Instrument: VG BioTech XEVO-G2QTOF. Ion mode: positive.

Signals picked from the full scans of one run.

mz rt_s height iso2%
706.227 276 2.6e2 -
650.234 276 1.7e2 -
253.146 276 1.1e2 -
141.961 276 1.1e2 -
224.162 276 1.0e2 -
142.123 276 1.7e2 -
535.117 276 1.7e2 -
591.294 276 1.4e2 -
112.018 278 2.7e2 -
236.143 278 2.5e2 -
154.987 278 1.5e2 -
141.090 278 1.4e2 -
355.105 278 1.3e2 -
81.518 278 1.3e2 -
169.087 278 1.2e2 -
186.960 278 2.8e2 -
626.164 278 2.0e2 -
171.991 278 1.6e2 -
128.952 278 1.6e2 -
590.278 278 2.8e2 -
111.522 278 1.1e2 -
119.084 279 1.3e2 -
563.198 279 1.3e2 -
191.143 279 1.2e2 -
102.033 279 1.2e2 -
423.101 279 1.4e2 -
609.162 280 2.4e2 -
154.990 280 1.9e2 -
651.213 280 1.1e2 -
125.095 281 1.2e2 -
171.103 282 1.8e2 -
451.114 282 1.6e2 -
664.201 282 1.4e2 -
157.998 282 1.2e2 -
130.007 282 1.1e2 -
738.329 282 1.1e2 -
199.989 282 2.2e2 -
211.129 283 1.9e2 -
89.505 283 1.6e2 -
836.308 283 1.5e2 -
147.930 283 1.4e2 -
188.959 283 1.4e2 -
90.504 283 1.2e2 -
643.174 283 3.4e2 -
171.993 283 2.0e2 -
836.274 283 1.8e2 -
169.084 283 1.4e2 -
109.023 283 1.2e2 -
112.018 283 2.8e2 -
163.039 283 2.7e2 -
877.979 283 1.7e2 -
837.307 283 1.2e2 -
211.132 283 1.0e2 -
130.964 283 2.9e2 -
158.001 283 2.2e2 -
547.204 283 1.8e2 -
620.251 283 1.5e2 -
593.148 283 1.5e2 -
195.994 283 1.4e2 -
737.330 283 1.6e2 -
141.957 283 1.5e2 -
149.932 283 1.5e2 -
878.194 283 1.3e2 -
112.517 283 1.1e2 -
644.183 283 1.0e2 -
169.982 284 2.5e2 -
527.198 284 1.8e2 -
209.152 284 1.6e2 -
645.182 284 1.3e2 -
125.096 284 1.6e2 -
631.218 284 1.4e2 -
611.186 284 1.3e2 -
877.572 284 2.3e2 -
816.260 284 2.2e2 -
835.263 284 1.8e2 -
141.090 284 1.8e2 -
877.372 284 1.4e2 -
181.126 284 1.3e2 -
184.984 284 1.3e2 -
202.947 284 1.1e2 -
355.098 284 1.9e2 -
527.186 284 1.8e2 -
130.048 284 1.3e2 -
90.506 284 1.1e2 -
159.965 284 1.0e2 -
130.968 284 3.3e2 -
191.143 284 1.3e2 -
195.137 284 1.0e2 -
877.775 285 3.2e2 -
690.227 285 1.8e2 -
143.106 285 1.1e2 -
439.193 285 1.1e2 -
457.205 285 1.3e2 -
182.990 285 1.3e2 -
509.178 285 2.6e2 -
593.174 285 2.1e2 -
1006.659 285 2.0e2 -
903.301 285 1.3e2 -
635.221 285 1.3e2 -
169.973 285 1.9e2 -
620.237 285 1.4e2 -
1007.401 285 1.2e2 -
181.123 285 1.1e2 -
1006.900 286 2.8e2 -
449.118 286 2.1e2 -
590.286 288 1.7e2 -
572.263 288 1.2e2 -
589.278 289 1.6e2 -
763.272 289 1.6e2 -
190.956 289 1.3e2 -
211.121 289 1.6e2 -
153.127 290 1.3e2 -
245.116 290 1.1e2 -
467.241 290 2.2e2 -
690.203 290 1.8e2 -
195.141 290 1.6e2 -
199.990 290 1.5e2 -
551.244 291 1.5e2 -
566.224 291 3.6e2 -
567.217 291 1.7e2 -
141.959 291 1.4e2 -
128.953 291 1.1e2 -
569.246 292 2.0e2 -
593.167 292 1.2e2 -
184.983 292 1.1e2 -
572.259 292 2.0e2 -
630.224 292 1.0e2 -
459.224 293 2.2e2 -
301.622 293 1.7e2 -
449.097 293 2.1e2 -
778.231 293 2.0e2 -
130.051 293 1.4e2 -
778.278 294 3.2e2 -
554.242 294 2.3e2 -
449.110 294 2.1e2 -
689.237 294 1.8e2 -
512.200 294 2.1e2 -
355.107 294 1.8e2 -
527.203 295 1.6e2 -
184.987 295 1.4e2 -
128.950 296 3.0e2 -
513.214 296 2.2e2 -
610.162 296 1.7e2 -
139.112 296 1.1e2 -
211.135 296 1.1e2 -
130.966 297 3.7e2 -
186.956 297 3.6e2 -
593.166 297 2.8e2 -
191.139 297 2.5e2 -
611.173 297 2.0e2 -
528.186 297 2.1e2 -
618.246 297 1.8e2 -
169.120 297 1.7e2 -
90.503 297 1.2e2 -
611.184 297 2.8e2 -
130.969 297 2.5e2 -
209.152 297 1.4e2 -
509.176 297 1.2e2 -
111.985 297 1.0e2 -
154.990 297 2.3e2 -
89.506 297 1.8e2 -
188.958 297 1.2e2 -
139.987 297 1.0e2 -
155.106 298 1.2e2 -
308.088 298 1.2e2 -
165.981 298 1.1e2 -
125.098 298 1.4e2 -
149.929 298 1.4e2 -
223.988 298 1.0e2 -
630.273 298 1.2e2 -
169.974 298 3.1e2 -
527.195 298 2.0e2 -
836.284 298 1.9e2 -
449.092 298 1.2e2 -
611.164 298 2.5e2 -
355.109 298 2.0e2 -
195.138 298 1.7e2 -
182.988 298 1.5e2 -
225.149 298 1.1e2 -
224.161 298 1.0e2 -
211.132 299 1.4e2 -
153.125 299 1.4e2 -
158.001 299 2.1e2 -
111.521 299 1.2e2 -
130.009 299 1.1e2 -
610.170 299 2.0e2 -
90.507 299 1.6e2 -
650.196 299 1.0e2 -
102.035 300 1.7e2 -
142.121 300 1.7e2 -
186.948 300 1.2e2 -
630.183 300 1.1e2 -
163.044 300 1.6e2 -
613.190 300 1.6e2 -
195.134 300 1.2e2 -
181.124 300 1.2e2 -
565.169 300 3.6e2 -
777.239 300 1.6e2 -
149.929 300 1.6e2 -
581.171 300 1.3e2 -
493.181 300 1.1e2 -
665.132 301 1.2e2 -
577.170 301 1.0e2 -
449.103 301 2.3e2 -
566.166 301 1.1e2 -
628.196 301 1.7e2 -
644.204 301 1.5e2 -
190.957 301 1.1e2 -
139.113 301 1.0e2 -
191.143 302 2.7e2 -
393.240 302 2.3e2 -
171.152 302 1.1e2 -
563.184 303 2.9e2 -
666.174 303 2.7e2 -
163.039 303 2.6e2 -
720.105 303 1.6e2 -
764.129 303 1.4e2 -
511.198 303 3.3e2 -
563.194 303 2.7e2 -
581.193 303 2.2e2 -
1151.305 303 2.1e2 -
551.237 303 1.6e2 -
355.101 303 1.4e2 -
123.115 303 1.3e2 -
211.166 303 1.2e2 -
1053.376 304 1.6e2 -
169.122 304 1.2e2 -
568.230 304 1.0e2 -
761.097 306 1.2e2 -
595.207 306 1.1e2 -
595.177 307 2.6e2 -
515.224 307 2.1e2 -
568.215 307 1.3e2 -
169.084 307 1.0e2 -
463.175 308 3.2e2 -
550.208 308 2.3e2 -
1019.346 309 3.0e2 -
663.140 309 2.4e2 -
664.113 309 1.0e2 -
550.199 311 2.8e2 -
130.965 311 2.4e2 -
623.140 311 2.1e2 -
225.151 311 1.1e2 -
670.217 312 2.4e2 -
362.094 312 2.4e2 -
169.977 312 1.5e2 -
765.106 312 1.4e2 -
495.209 314 2.4e2 -
473.163 314 1.4e2 -
525.175 314 2.1e2 -
526.207 314 1.3e2 -
576.282 314 1.2e2 -
543.174 314 1.0e2 -
554.249 315 3.1e2 -
555.242 315 2.2e2 -
110.019 316 1.7e2 -
1117.366 316 1.1e2 -
627.194 317 2.5e2 -
703.098 317 1.5e2 -
449.107 317 1.5e2 -
225.148 317 1.4e2 -
475.178 318 3.4e2 -
594.142 318 3.3e2 -
467.198 318 1.8e2 -
595.162 319 3.2e2 -
747.128 319 2.8e2 -
608.160 319 2.6e2 -
721.124 319 1.9e2 -
1039.398 319 1.7e2 -
169.974 319 1.3e2 -
209.156 319 1.3e2 -
750.121 319 1.1e2 -
195.139 320 1.3e2 -
139.113 320 1.2e2 -
169.122 320 1.2e2 -
435.262 322 1.1e2 -
112.017 323 3.2e2 -
583.221 324 3.6e2 -
169.088 324 3.5e2 -
497.220 324 2.6e2 -
169.981 324 2.2e2 -
650.206 324 1.7e2 -
580.186 324 3.4e2 -
621.169 324 1.6e2 -
167.143 324 1.5e2 -
154.990 325 1.3e2 -
149.928 325 1.1e2 -
580.205 325 3.1e2 -
597.204 325 2.2e2 -
481.225 325 1.2e2 -
155.108 326 2.3e2 -
503.189 326 2.0e2 -
513.226 326 1.5e2 -
499.234 327 2.4e2 -
466.270 327 1.8e2 -
1133.336 328 3.6e2 -
504.204 328 2.2e2 -
153.127 328 1.9e2 -
211.133 328 1.3e2 -
764.134 328 1.2e2 -
137.132 330 1.7e2 -
530.190 330 1.0e2 -
1071.389 332 3.3e2 -
125.095 332 2.1e2 -
761.139 332 2.1e2 -
761.108 332 1.1e2 -
548.209 333 3.2e2 -
163.040 333 2.5e2 -
630.270 333 2.4e2 -
569.236 333 1.7e2 -
504.215 333 1.4e2 -
512.182 333 1.2e2 -
209.154 333 1.2e2 -
809.100 333 1.0e2 -
763.116 334 2.5e2 -
745.168 334 1.6e2 -
765.125 335 2.4e2 -
761.117 335 1.9e2 -
500.206 335 1.7e2 -
548.200 336 2.4e2 -
169.119 336 1.3e2 -
130.966 337 2.0e2 -
583.217 338 3.0e2 -
183.135 338 1.3e2 -
674.242 338 2.6e2 -
123.082 338 1.4e2 -
184.985 338 1.3e2 -
513.207 338 2.6e2 -
607.158 339 3.4e2 -
511.185 339 3.3e2 -
139.112 339 2.2e2 -
147.931 339 1.6e2 -
661.390 339 1.2e2 -
580.189 339 2.4e2 -
157.121 339 1.6e2 -
111.521 339 1.3e2 -
765.115 339 1.0e2 -
169.977 339 2.0e2 -
491.187 339 2.0e2 -
1290.835 339 1.7e2 -
549.217 339 1.6e2 -
128.953 339 1.5e2 -
213.146 339 1.1e2 -
186.958 340 2.3e2 -
590.269 340 2.2e2 -
171.139 340 1.5e2 -
181.123 340 1.3e2 -
184.984 340 1.7e2 -
1290.835 340 1.7e2 -
1289.497 340 1.5e2 -
537.257 340 1.3e2 -
421.276 340 1.2e2 -
481.191 340 2.3e2 -
142.124 340 1.7e2 -
355.102 340 1.4e2 -
609.171 341 1.4e2 -
481.181 341 2.1e2 -
648.170 341 1.3e2 -
113.017 341 1.2e2 -
99.079 341 1.0e2 -
186.954 342 1.5e2 -
190.959 342 1.5e2 -
312.567 342 3.1e2 -
572.248 342 3.0e2 -
567.157 342 2.5e2 -
639.192 342 2.2e2 -
311.574 342 2.0e2 -
657.195 343 2.8e2 -
463.171 343 2.7e2 -
546.231 343 2.7e2 -
595.177 343 2.2e2 -
153.124 343 1.1e2 -
658.179 343 1.1e2 -
171.140 343 1.1e2 -
325.085 344 2.4e2 -
102.034 344 1.0e2 -
199.990 344 1.0e2 -
449.193 344 1.0e2 -
130.965 344 2.0e2 -
621.181 344 1.8e2 -
621.155 344 1.4e2 -
1075.395 344 1.3e2 -
171.993 346 1.2e2 -
541.213 347 3.6e2 -
610.252 347 2.1e2 -
186.957 347 1.9e2 -
451.233 347 2.6e2 -
649.269 347 2.1e2 -
568.238 347 1.3e2 -
625.162 347 1.1e2 -
581.195 349 3.6e2 -
611.270 349 3.2e2 -
153.092 349 2.3e2 -
433.239 349 1.7e2 -
533.216 350 2.8e2 -
568.227 350 2.1e2 -
451.243 350 1.7e2 -
1234.331 350 1.5e2 -
403.226 350 1.2e2 -
552.223 351 3.2e2 -
